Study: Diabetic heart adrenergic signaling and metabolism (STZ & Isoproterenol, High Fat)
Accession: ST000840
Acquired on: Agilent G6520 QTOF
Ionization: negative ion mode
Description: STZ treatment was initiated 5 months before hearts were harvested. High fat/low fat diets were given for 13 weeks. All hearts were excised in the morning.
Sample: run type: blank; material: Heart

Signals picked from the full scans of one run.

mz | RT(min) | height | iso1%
395.868 | 22.73 | 1.0e3 | -
176.047 | 22.74 | 8.5e2 | -
318.888 | 22.74 | 8.2e2 | -
332.857 | 22.74 | 6.7e2 | -
373.974 | 22.74 | 6.0e2 | -
332.911 | 22.74 | 5.6e2 | -
505.984 | 22.76 | 6.1e2 | -
350.863 | 22.78 | 9.1e2 | -
461.277 | 22.78 | 9.0e2 | -
442.872 | 22.79 | 7.7e2 | -
1122.019 | 22.84 | 1.0e3 | -
330.911 | 22.84 | 8.2e2 | -
398.863 | 22.84 | 8.2e2 | -
314.903 | 22.86 | 9.6e2 | -
380.902 | 22.86 | 8.1e2 | -
449.291 | 22.86 | 6.8e2 | -
489.282 | 22.86 | 6.8e2 | -
138.940 | 22.88 | 9.5e2 | -
141.017 | 22.88 | 5.3e2 | -
116.929 | 22.89 | 7.9e2 | -
412.822 | 22.89 | 5.6e2 | -
416.273 | 22.89 | 5.4e2 | -
461.278 | 22.91 | 9.7e2 | -
1040.035 | 22.91 | 7.0e2 | -
463.271 | 22.91 | 5.7e2 | -
216.919 | 22.91 | 5.5e2 | -
352.859 | 22.93 | 1.2e3 | -
268.900 | 22.93 | 8.1e2 | -
380.908 | 22.94 | 7.7e2 | -
276.930 | 22.94 | 7.1e2 | -
176.896 | 22.94 | 7.0e2 | -
174.059 | 22.94 | 6.8e2 | -
398.861 | 22.96 | 7.4e2 | -
350.864 | 22.98 | 1.1e3 | -
233.048 | 22.98 | 9.4e2 | -
294.891 | 22.99 | 1.2e3 | -
188.940 | 22.99 | 6.3e2 | -
146.028 | 23.01 | 5.7e2 | -
230.917 | 23.03 | 1.0e3 | -
216.914 | 23.03 | 7.6e2 | -
